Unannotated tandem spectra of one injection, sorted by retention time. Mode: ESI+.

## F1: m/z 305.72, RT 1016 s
134.172 17
135.121 14
137.049 25
171.023 13
205.000 29
225.908 13
232.147 12
240.933 14
247.219 15
267.243 13
269.104 12
273.869 13
276.229 17
277.295 16
287.175 80
288.261 100
291.216 19
292.317 16

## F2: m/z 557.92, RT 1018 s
429.719 6
441.338 9
485.364 15
493.195 16
497.323 31
511.308 12
512.412 10
527.037 8
528.246 18
535.158 78
536.174 37
536.831 15
538.385 13
539.309 13
540.488 29
542.495 15
548.427 100
549.116 19

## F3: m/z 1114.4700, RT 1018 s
497.169 9
749.247 7
767.256 10
824.354 11
985.359 100

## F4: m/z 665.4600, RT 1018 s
340.266 38
354.215 48
439.339 91
544.833 47
576.663 39
592.762 53
600.059 100
605.122 55
619.072 36
621.877 42
632.521 50
635.555 39
646.107 55
647.046 88
648.426 69
655.405 83
656.014 91
657.099 48

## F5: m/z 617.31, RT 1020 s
312.189 50
328.090 32
345.235 23
379.235 47
395.333 24
483.243 26
515.018 22
544.369 51
551.999 49
553.736 30
556.917 32
573.287 52
580.548 30
587.096 42
595.030 36
598.469 100
599.297 69
607.715 96

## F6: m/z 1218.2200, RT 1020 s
827.423 5
908.368 45
909.361 22
926.358 31
927.353 13
1087.393 100
1088.390 64
1199.367 4

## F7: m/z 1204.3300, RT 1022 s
895.266 28
913.274 21
1073.798 13
1074.428 100

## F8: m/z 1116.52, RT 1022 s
497.206 6
498.203 5
750.381 6
767.497 7
768.397 11
824.318 4
825.369 13
985.764 40
986.463 100
987.399 25

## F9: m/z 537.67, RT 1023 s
244.039 72
398.035 42
405.437 9
407.081 23
412.669 12
442.025 9
447.686 51
448.475 17
457.073 13
462.129 89
472.278 9
481.185 33
493.184 11
515.221 15
515.830 9
519.314 17
523.627 48
528.484 100

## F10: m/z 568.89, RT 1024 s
423.977 6
490.451 12
504.460 100

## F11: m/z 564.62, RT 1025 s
244.266 5
483.982 4
492.899 13
501.265 4
517.206 4
521.390 7
528.998 4
533.106 5
533.998 18
541.895 15
543.077 100
546.394 8
547.500 8
550.621 11
551.412 11
555.674 80
556.394 21

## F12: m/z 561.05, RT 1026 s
244.183 25
444.307 6
462.026 44
463.163 35
464.224 4
478.116 14
479.145 10
532.197 7
538.514 20
551.635 100

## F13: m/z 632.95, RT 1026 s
429.188 21
460.239 19
462.274 26
463.324 25
498.211 18
541.547 18
542.812 24
543.643 100
559.054 25
560.711 89
568.084 91
596.239 24
602.218 35
610.698 76
611.356 40
614.400 69
615.103 24
623.726 70

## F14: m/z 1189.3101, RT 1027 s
809.436 4
827.524 5
880.309 19
881.331 4
897.649 4
898.337 18
1041.317 4
1042.398 7
1058.700 31
1059.418 100
1060.380 5
1108.302 7
1130.548 8
1170.328 6

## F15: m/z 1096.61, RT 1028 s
527.236 6
765.372 10
851.492 7
964.500 7
969.541 64
970.624 27
1052.438 100
1053.455 51
1068.469 13
1069.539 8
1078.462 24
1079.485 13

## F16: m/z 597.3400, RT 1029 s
509.275 4
537.521 8
538.349 40
539.318 10
551.229 11
552.427 6
553.365 100
554.353 27
579.220 9

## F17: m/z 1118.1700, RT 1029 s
511.315 5
751.442 4
768.398 7
769.344 11
825.487 7
826.436 9
971.737 25
972.731 12
985.326 5
986.547 39
987.428 100
988.467 28

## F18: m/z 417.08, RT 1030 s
224.053 7
249.312 8
255.130 10
257.971 7
283.156 10
297.316 6
315.304 7
324.324 13
355.781 18
357.144 100
371.139 8
374.036 21
388.266 19
389.245 15
398.804 31
400.217 28
401.817 29
410.201 7

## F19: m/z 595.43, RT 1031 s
279.136 29
525.438 33
528.872 25
529.475 100
530.156 55
530.908 22
535.053 32
536.076 26
543.613 29
550.460 23
551.315 88
564.772 53
567.226 34
576.342 51
577.282 90
578.497 57
581.144 25
585.898 23

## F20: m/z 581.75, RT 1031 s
244.240 29
343.206 8
353.311 10
510.660 8
521.307 13
535.268 13
545.045 13
550.057 16
553.515 14
557.883 9
558.805 48
559.608 46
563.168 34
564.630 12
566.717 23
567.685 8
571.989 100
572.903 20

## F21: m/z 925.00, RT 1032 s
392.887 21
502.296 83
555.588 25
572.968 68
614.427 23
638.021 28
701.494 50
755.109 28
780.089 26
798.518 28
879.888 23
884.655 57
889.602 21
891.595 26
892.328 21
893.552 30
906.147 66
907.146 100

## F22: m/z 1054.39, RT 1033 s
518.381 7
546.374 6
631.304 100
682.327 10
857.341 9
875.240 18
921.469 7
926.393 23
953.758 16
954.724 12
1006.888 9
1007.530 15
1017.733 7
1019.526 9
1025.548 15
1034.953 7
1035.568 9
1036.479 8

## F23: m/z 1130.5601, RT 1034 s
782.344 6
839.379 7
884.356 5
886.422 5
997.423 8
999.617 15
1000.428 54
1001.450 13
1083.643 5
1085.472 100
1086.521 35
1087.476 12
1095.510 13
1096.561 6
1101.454 25
1102.487 13
1111.423 25
1112.523 11

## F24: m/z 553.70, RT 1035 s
244.247 31
414.010 6
415.068 11
423.103 5
444.128 14
448.429 4
449.158 20
462.082 100
463.177 4
497.134 5
517.794 27
535.361 22
536.330 5
539.760 8
543.740 6
544.721 51

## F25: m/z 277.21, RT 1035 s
95.064 13
121.142 37
133.108 9
135.176 100
149.191 98
159.094 13
163.152 47
175.144 15
177.203 9
181.125 16
195.160 25
207.194 16
213.092 9
221.205 25
231.100 12
235.178 16
241.230 40
259.168 52

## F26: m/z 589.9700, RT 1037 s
241.113 19
244.167 79
259.230 29
313.249 47
462.204 24
467.959 19
516.173 54
517.164 21
529.261 20
545.299 35
553.394 28
567.088 24
567.864 32
571.304 100
572.176 30
575.229 22
580.255 58
581.326 57

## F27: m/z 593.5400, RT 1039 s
369.170 7
447.720 8
511.311 4
514.221 10
515.012 8
528.228 100
528.986 76
530.581 4

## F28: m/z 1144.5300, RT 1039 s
900.422 5
1011.500 7
1014.382 5
1044.396 5
1098.809 16
1099.547 100
1100.533 50
1101.672 13
1109.535 19
1110.574 8
1115.466 19
1116.477 9
1125.494 25
1126.529 11
1127.583 4

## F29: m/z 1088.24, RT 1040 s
626.348 12
627.270 24
641.175 36
730.153 12
843.373 36
844.380 55
845.299 100
858.915 44
859.635 19
940.874 12
955.327 15
956.583 15
974.289 16
1043.560 12
1059.660 31
1060.580 81
1069.357 26
1070.466 78

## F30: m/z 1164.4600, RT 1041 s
511.233 7
652.197 4
815.336 9
816.320 8
872.414 11
873.393 10
1033.388 64
1034.355 100

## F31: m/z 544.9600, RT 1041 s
244.215 65
276.238 17
391.331 8
405.093 26
444.273 17
448.280 11
454.671 29
455.303 11
462.040 100
463.080 6
487.851 16
516.370 7
522.238 12
526.411 19
527.393 8
530.706 18
535.173 10
535.959 11

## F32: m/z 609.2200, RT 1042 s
333.309 17
381.121 12
500.938 14
533.349 16
535.188 32
536.036 15
543.785 18
546.359 14
549.148 100
558.539 22
571.758 13
579.979 51
581.294 19
584.368 16
590.362 15
591.144 40
599.714 30
600.462 42

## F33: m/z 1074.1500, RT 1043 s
627.306 26
684.240 7
771.503 7
812.323 12
830.940 9
831.559 14
844.048 13
845.134 20
924.829 13
925.491 53
926.525 30
927.671 19
953.457 18
954.433 17
1030.205 9
1039.221 9
1046.263 100
1056.375 39

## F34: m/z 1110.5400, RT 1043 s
848.333 6
865.397 14
866.367 18
867.356 5
976.625 6
977.404 8
978.399 10
979.408 6
1011.343 6
1048.480 8
1065.904 28
1066.543 100
1067.489 55
1082.458 13
1083.492 6
1091.134 8
1092.445 24
1093.436 10

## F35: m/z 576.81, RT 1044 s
369.163 7
497.734 12
511.092 24
511.726 100

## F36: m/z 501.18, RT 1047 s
180.087 57
191.190 8
237.144 95
238.005 10
369.327 10
377.217 26
377.908 13
381.152 15
390.734 8
391.447 9
410.794 66
420.295 21
441.023 30
486.177 46
486.897 40
489.234 100
490.269 37
491.509 16

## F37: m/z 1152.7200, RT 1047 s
649.453 6
906.582 5
964.528 4
1009.823 21
1010.634 100
1011.637 29
1012.561 6

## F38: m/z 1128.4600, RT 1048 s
511.290 11
763.494 6
781.440 11
838.334 10
999.369 100

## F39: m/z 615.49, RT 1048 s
350.079 7
359.143 10
396.168 10
397.098 23
435.343 14
436.302 7
453.502 30
454.195 26
482.173 21
489.444 15
563.595 8
570.091 12
571.392 21
575.660 7
586.963 100
589.587 14
596.960 21
598.227 8

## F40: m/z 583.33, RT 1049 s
182.095 16
223.193 18
343.138 16
467.284 36
484.129 19
504.530 32
513.223 42
518.226 76
520.553 22
539.448 40
540.372 16
541.248 100
554.447 26
560.377 70
565.299 33
568.296 21
573.147 61
574.870 42

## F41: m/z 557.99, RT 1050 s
361.397 24
401.118 28
419.407 40
426.271 100
430.076 71
458.397 24
487.351 34
494.967 27
497.353 30
498.200 25
526.548 35
528.769 23
530.260 28
535.350 88
539.104 32
540.322 65
548.724 46
549.795 24

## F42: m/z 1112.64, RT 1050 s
868.436 5
968.336 5
979.486 9
980.432 4
1012.287 5
1049.324 6
1066.851 18
1067.530 100
1068.544 50
1069.528 12
1083.425 9
1084.552 5
1093.498 17
1094.460 9

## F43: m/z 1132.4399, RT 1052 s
512.174 6
513.208 6
765.204 4
782.330 5
783.304 11
784.336 7
840.389 9
841.374 8
1000.599 13
1001.623 63
1002.479 100
1003.449 10

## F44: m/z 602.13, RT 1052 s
223.174 18
273.111 26
399.292 26
472.781 27
475.188 22
484.403 23
486.671 19
514.528 40
516.051 21
526.409 46
531.653 19
542.366 35
557.468 20
569.845 18
570.640 36
583.154 19
584.098 76
592.066 100

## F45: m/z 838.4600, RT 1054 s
334.148 4
352.159 8
369.170 27
396.037 4
452.262 22
452.996 7
470.085 14
511.303 100
753.507 8
763.517 7
781.410 6
819.550 5
820.436 4

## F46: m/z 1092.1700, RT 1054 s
846.373 10
847.307 50
848.320 100
849.381 6
1073.378 5
1074.330 7

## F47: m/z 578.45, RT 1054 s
498.172 5
498.983 6
511.813 8
512.828 100

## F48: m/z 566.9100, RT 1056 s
395.663 6
398.229 5
465.398 7
479.468 5
494.174 6
505.367 5
507.295 19
534.726 20
535.484 9
538.593 7
542.781 7
544.059 26
544.716 13
545.360 11
548.268 8
549.196 6
552.290 9
556.869 100

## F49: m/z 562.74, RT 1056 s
244.212 31
245.203 15
421.229 8
422.008 8
462.092 36
463.081 44
464.192 19
465.137 29
532.284 12
533.238 6
534.141 19
539.611 12
540.466 7
541.758 17
547.894 7
552.798 100
554.049 12
554.898 7

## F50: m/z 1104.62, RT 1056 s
642.349 5
744.498 10
825.346 7
842.084 9
859.321 33
860.371 100
861.378 8
872.787 6
895.192 8
940.040 6
958.545 5
990.288 16
1017.412 6
1060.081 5
1075.859 7
1077.281 11
1084.757 11
1085.670 5

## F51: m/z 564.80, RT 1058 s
532.824 11
541.922 100
542.995 7
555.019 50

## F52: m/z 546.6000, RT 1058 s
244.129 20
245.178 10
406.086 5
444.170 7
445.182 4
462.101 100
463.121 69
464.145 30
465.216 5
489.124 13
531.879 12

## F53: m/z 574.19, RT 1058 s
244.177 25
334.161 4
353.245 4
372.451 5
447.527 7
485.827 6
494.683 5
516.867 13
529.812 4
533.579 6
538.694 6
542.298 10
546.669 5
551.435 100
555.397 8
556.361 19
559.250 12
564.598 62

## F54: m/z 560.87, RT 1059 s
244.095 31
429.167 7
444.106 8
462.116 70
463.185 34
532.202 11
538.809 5
546.780 4
551.685 100

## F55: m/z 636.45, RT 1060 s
356.229 35
397.370 59
420.953 36
507.729 100
508.506 96
522.997 41
523.829 35
549.379 39
564.230 58
572.128 39
575.026 33
576.429 86
593.427 45
605.909 35
607.977 37
617.883 38
618.505 63
619.714 85

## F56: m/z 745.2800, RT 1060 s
241.167 27
316.174 20
397.240 33
500.357 18
515.262 14
569.602 43
572.158 24
608.257 28
615.244 100
627.332 62
628.111 17
648.162 37
684.334 45
701.357 26
713.210 18
726.274 28
727.296 60
728.014 34

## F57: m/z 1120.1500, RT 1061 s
463.192 9
619.470 9
857.182 14
858.232 19
859.251 22
860.131 8
874.769 11
875.512 46
876.417 82
877.381 100
902.278 7
970.128 10
986.970 20
988.250 53
989.376 9
1076.331 14
1101.165 48
1102.301 18

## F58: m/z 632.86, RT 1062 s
314.155 6
419.814 16
434.188 5
454.094 15
463.355 5
471.577 9
499.205 11
529.261 5
568.103 25
571.312 5
578.502 8
587.394 10
588.223 7
596.821 7
605.174 63
613.324 5
614.250 50
615.259 100

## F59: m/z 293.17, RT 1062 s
123.025 10
141.187 9
149.191 6
150.036 15
150.942 23
163.170 25
177.072 4
225.099 5
227.199 14
265.288 38
275.149 100

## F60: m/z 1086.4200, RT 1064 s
729.266 33
843.222 44
855.464 43
885.446 47
953.967 52
967.641 33
970.818 33
972.775 33
986.168 100
1022.557 47
1039.477 49
1041.371 50
1051.526 78
1052.483 72
1057.054 59
1057.687 74
1067.611 44
1068.436 68

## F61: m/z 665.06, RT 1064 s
226.167 32
227.071 77
360.419 29
421.114 39
439.373 52
453.408 27
467.096 29
471.153 29
504.323 20
505.251 27
523.442 36
538.326 39
551.391 36
591.485 22
621.389 29
624.773 45
632.282 21
646.239 100

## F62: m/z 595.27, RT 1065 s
223.077 27
244.112 100
354.138 49
467.267 44
495.001 73
496.231 33
520.959 54
525.545 28
529.047 45
530.128 80
537.504 33
550.457 47
551.426 31
567.298 44
568.283 43
576.853 52
577.656 40
581.010 39

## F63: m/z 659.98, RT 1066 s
344.383 23
354.397 22
429.171 51
474.373 24
488.112 26
498.349 45
529.243 42
532.325 69
543.446 28
559.044 24
594.788 38
603.359 23
615.389 55
616.797 36
624.751 47
627.226 62
641.432 100
644.531 34

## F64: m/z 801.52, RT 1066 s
326.293 17
343.389 22
471.181 17
500.656 29
510.259 28
571.169 21
627.118 100
628.157 27
640.212 19
667.569 20
668.251 41
684.260 19
701.827 35
704.097 31
757.192 26
767.376 26
768.245 25
783.443 93

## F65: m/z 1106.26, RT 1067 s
449.192 10
532.083 13
659.124 16
780.372 8
844.822 14
845.484 27
861.292 8
862.164 13
863.247 84
876.056 8
877.324 30
958.885 9
973.684 12
974.404 18
1062.435 16
1078.495 41
1087.648 11
1088.384 100

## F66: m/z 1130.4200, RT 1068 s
511.219 10
512.232 7
763.359 4
764.394 6
781.323 8
782.353 10
838.356 8
839.502 11
999.510 45
1000.436 100
1001.446 13
1085.474 10
1086.471 5
1111.426 4

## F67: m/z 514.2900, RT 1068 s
236.132 20
241.138 35
275.328 35
317.165 13
353.326 22
369.166 16
370.459 58
371.399 47
372.242 18
381.229 12
396.212 14
401.658 34
457.149 12
486.192 78
487.192 15
496.228 100
497.383 21
500.511 16

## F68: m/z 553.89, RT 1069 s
244.125 34
414.163 5
415.231 7
444.155 9
448.098 10
449.189 29
462.085 96
463.122 9
497.050 8
518.216 20
530.597 9
531.668 6
535.718 8
536.750 5
539.707 27
544.057 10
544.734 100
545.475 7

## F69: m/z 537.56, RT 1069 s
185.140 62
202.963 10
259.039 25
375.242 100
429.393 10
445.271 22
447.975 21
453.254 10
465.350 11
481.441 18
482.449 10
487.190 12
493.169 20
508.446 10
519.373 28
520.448 10
522.271 19
523.676 26

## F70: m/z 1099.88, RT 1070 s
555.928 21
855.489 4
857.424 5
953.580 20
954.635 12
999.578 6
1000.443 4
1026.897 4
1036.308 6
1053.596 12
1054.507 100
1055.413 35
1056.555 11
1070.385 28
1071.486 12
1080.465 19
1081.370 6
1082.174 4

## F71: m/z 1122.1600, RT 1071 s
859.430 17
860.308 31
876.390 5
877.331 51
878.280 100
903.214 5
988.576 20
989.371 38
1078.495 16
1102.569 8
1103.178 18

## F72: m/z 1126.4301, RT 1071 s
666.298 6
779.310 5
836.269 5
881.483 5
882.421 6
982.464 6
993.502 12
994.454 5
997.345 45
1063.454 6
1080.733 10
1081.496 100
1082.495 73
1083.609 16
1097.636 8
1098.489 9
1107.405 20
1108.452 20

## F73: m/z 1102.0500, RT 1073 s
639.347 9
640.353 17
840.108 8
857.293 56
858.393 100
859.386 12
954.684 40
955.718 60
971.523 17
973.387 10
987.205 10
988.422 18
1056.404 52
1057.394 24
1072.523 17
1073.338 11
1082.191 15
1083.390 42

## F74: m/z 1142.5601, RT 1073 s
897.511 6
899.486 5
1010.513 12
1011.548 4
1096.481 7
1097.635 19
1098.479 100
1099.522 56
1108.461 19
1109.541 8
1114.487 22
1115.504 11
1123.630 11
1124.544 24
1125.501 11

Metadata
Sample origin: Okeania lorea
Acquired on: LTQ Advantage Max spectrometer
Study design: Cyanobacterial samples identified as Okeania lorea were analysed by LC-MS/MS for GNPS molecular networking.
Method: LTQ Advantage Max
Dataset: Cyanobacteria, Okeania lorea
MassIVE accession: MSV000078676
